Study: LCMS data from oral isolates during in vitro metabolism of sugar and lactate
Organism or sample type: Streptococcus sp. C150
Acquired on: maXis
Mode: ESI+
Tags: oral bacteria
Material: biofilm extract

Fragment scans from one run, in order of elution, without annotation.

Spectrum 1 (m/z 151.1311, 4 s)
90.9769 [6] 104.0079 [7] 105.0558 [6] 107.0829 [8] 108.9049 [5] 110.0085 [13] 119.0718 [8] 120.0791 [17] 125.9862 [8] 130.9668 [7] 132.0057 [18] 134.0948 [68] 134.9066 [5] 135.1039 [100] 135.1656 [4] 136.1096 [18] 136.8344 [5] 137.9144 [5] 145.9296 [8] 148.1086 [7] 151.1295 [27]

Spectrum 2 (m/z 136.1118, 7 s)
101.9539 [11] 106.0666 [14] 113.9656 [11] 117.9602 [11] 118.9414 [11] 120.0793 [10] 121.0902 [38] 125.0074 [10] 134.0951 [12] 136.1149 [100]

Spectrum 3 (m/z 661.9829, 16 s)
178.9394 [3] 230.9436 [3] 242.9143 [2] 250.9293 [3] 274.9193 [2] 288.9195 [2] 346.8976 [2] 382.8999 [3] 388.9677 [3] 396.8257 [3] 396.9011 [3] 424.8984 [3] 431.9382 [2] 452.9005 [2] 456.8437 [4] 469.1422 [2] 469.9271 [2] 474.8452 [3] 502.9301 [3] 507.1880 [2] 534.8001 [2] 561.3555 [3] 561.8366 [3] 562.8513 [2] 570.8304 [2] 577.1768 [2] 586.8079 [3] 587.8256 [2] 622.0256 [4] 622.0671 [3] 635.8424 [3] 640.9866 [4] 659.6373 [3] 659.9833 [100] 660.0702 [3] 661.9810 [13]

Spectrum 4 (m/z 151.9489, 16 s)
93.0654 [3] 93.9256 [3] 97.9646 [3] 98.9792 [3] 102.0552 [3] 103.0601 [2] 107.9584 [5] 108.9604 [2] 109.9596 [3] 110.0084 [5] 110.9979 [4] 111.9793 [2] 118.0640 [3] 118.9154 [3] 120.0814 [4] 121.8435 [2] 122.0962 [4] 124.9584 [2] 128.0192 [7] 130.0187 [3] 132.0016 [3] 133.0062 [3] 134.0949 [18] 135.1046 [56] 136.0717 [1] 136.1060 [18] 136.1291 [2] 136.9320 [3] 137.1021 [2] 138.9703 [2] 139.9998 [3] 148.1182 [3] 149.1202 [2] 149.8788 [3] 150.0123 [3] 150.1272 [100]

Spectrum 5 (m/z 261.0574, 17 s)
102.0523 [7] 110.0125 [8] 110.0355 [7] 110.9790 [7] 112.0277 [7] 115.0346 [7] 127.0674 [7] 130.0550 [7] 136.0578 [6] 140.0281 [7] 141.0654 [7] 148.9939 [8] 150.9558 [6] 158.0251 [7] 165.0387 [7] 168.0101 [6] 168.9737 [6] 169.0202 [7] 169.0953 [7] 171.0080 [7] 174.9946 [10] 177.0038 [7] 178.9606 [7] 181.0624 [8] 190.9603 [6] 195.0307 [9] 197.0917 [9] 200.0536 [7] 201.0457 [8] 216.0632 [7] 219.9714 [6] 228.9772 [7] 229.0299 [50] 241.0135 [7] 259.0407 [32] 261.0577 [100]

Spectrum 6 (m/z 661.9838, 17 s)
191.0235 [15] 202.0854 [15] 204.8362 [14] 244.8256 [10] 247.0478 [12] 249.9938 [15] 262.9100 [12] 264.9080 [14] 282.8055 [10] 294.9346 [11] 318.8860 [14] 326.9397 [13] 373.0183 [14] 392.4531 [11] 402.9944 [13] 406.9313 [12] 414.8503 [10] 422.8660 [14] 422.9929 [16] 424.9721 [10] 426.9890 [12] 429.8749 [10] 454.1126 [15] 470.9932 [11] 473.8438 [15] 480.9796 [10] 482.9041 [11] 483.9872 [12] 489.8895 [12] 530.0104 [13] 531.9365 [11] 576.4932 [16] 602.7760 [10] 609.8375 [11] 659.9817 [100] 661.9827 [11]

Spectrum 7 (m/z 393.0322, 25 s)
110.9745 [8] 128.9848 [3] 133.9742 [1] 138.9695 [7] 149.0160 [1] 150.1280 [1] 152.9454 [1] 156.9800 [81] 157.0085 [2] 157.9827 [2] 160.9935 [1] 172.9497 [1] 174.9904 [46] 175.0841 [1] 175.9978 [3] 183.0007 [1] 193.0014 [14] 194.0075 [2] 211.0070 [2] 225.9922 [1] 250.0284 [1] 256.9929 [3] 257.9991 [1] 275.0067 [100] 275.1338 [1] 276.0111 [6] 277.0150 [3] 277.0451 [2] 277.1432 [1] 292.9544 [1] 293.0171 [38] 294.0212 [2] 295.0207 [2] 309.0442 [1] 311.0330 [2] 364.9293 [1]

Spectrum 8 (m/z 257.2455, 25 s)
84.9928 [8] 109.1001 [6] 110.9724 [6] 113.9625 [5] 115.9632 [11] 119.0369 [5] 128.9603 [7] 128.9925 [5] 133.0130 [9] 138.0060 [11] 138.9683 [8] 141.0147 [100] 147.0117 [27] 148.0116 [5] 149.0144 [7] 149.0327 [6] 156.0175 [7] 156.9798 [19] 157.0359 [5] 159.0249 [6] 163.0581 [5] 163.0835 [5] 174.9890 [13] 182.0197 [5] 189.0208 [4] 193.0025 [12] 195.0090 [5] 197.0201 [8] 203.0570 [5] 206.0171 [5] 207.0582 [5] 213.0257 [4] 215.9783 [5] 217.9449 [4] 241.0225 [6] 257.2469 [9]

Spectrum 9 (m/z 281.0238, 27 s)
107.0951 [7] 113.0199 [6] 114.9684 [10] 115.0000 [7] 121.1043 [6] 135.0022 [10] 138.0077 [6] 141.0095 [6] 144.9862 [6] 152.0263 [7] 160.9722 [9] 162.9964 [100] 164.0021 [7] 169.0099 [7] 178.9812 [9] 179.0112 [6] 181.0075 [35] 182.0173 [7] 182.9845 [6] 187.0243 [6] 191.1748 [6] 212.9444 [6] 217.0077 [9] 219.0691 [6] 232.9896 [6] 234.0449 [6] 235.0229 [14] 236.1993 [6] 236.9371 [6] 243.0104 [7] 243.1004 [6] 261.0224 [6] 263.0118 [26] 265.0198 [8] 275.0018 [6] 279.0030 [7]

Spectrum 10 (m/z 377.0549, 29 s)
94.9952 [8] 97.0135 [9] 114.0113 [8] 141.0046 [16] 142.9464 [13] 159.0119 [9] 161.0050 [18] 177.0230 [26] 177.9928 [9] 179.0127 [12] 187.0161 [14] 187.0450 [9] 195.0160 [12] 197.0293 [22] 213.0246 [25] 215.0323 [9] 223.0071 [33] 224.0098 [8] 225.0025 [12] 230.9859 [8] 231.0346 [21] 233.0259 [15] 241.0182 [51] 242.0179 [24] 243.0145 [10] 254.9712 [10] 257.0381 [9] 259.0284 [100] 260.0301 [22] 261.0212 [20] 274.9984 [10] 277.0397 [96] 278.0416 [12] 279.0370 [23] 280.0344 [8] 297.0356 [9]

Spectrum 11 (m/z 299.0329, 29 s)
101.0315 [15] 113.0108 [13] 128.9972 [12] 135.0013 [11] 140.0021 [12] 145.0125 [12] 153.0105 [19] 154.0204 [16] 156.9801 [21] 157.0359 [12] 162.9971 [12] 165.0285 [11] 168.0178 [20] 170.0074 [12] 171.9935 [15] 178.9748 [12] 180.0111 [12] 181.0082 [48] 182.0166 [12] 183.0023 [100] 197.9648 [12] 201.0266 [12] 215.9754 [13] 217.9864 [14] 226.0191 [12] 230.9919 [13] 233.0304 [18] 239.2299 [22] 241.0151 [12] 242.0323 [24] 257.2405 [20] 259.0310 [16] 261.0177 [11] 263.0145 [17] 265.2028 [12] 293.0151 [15]

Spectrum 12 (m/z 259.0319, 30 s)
96.9448 [10] 102.9489 [7] 110.9748 [9] 116.9701 [9] 117.9574 [12] 124.0656 [8] 125.0051 [7] 125.9615 [8] 141.0157 [100] 141.0633 [8] 143.9964 [7] 145.9895 [9] 149.0157 [9] 154.9628 [8] 155.9504 [7] 156.9763 [16] 158.0100 [8] 165.1589 [7] 171.9905 [14] 172.9890 [15] 189.0208 [9] 197.0901 [15] 199.9466 [8] 205.1154 [8] 212.9763 [8] 217.9451 [9] 218.9582 [14] 219.9625 [9] 230.1337 [8] 233.9657 [8] 235.9657 [14] 240.9757 [8] 241.0212 [8] 241.0550 [7] 257.2460 [13] 259.0334 [16]
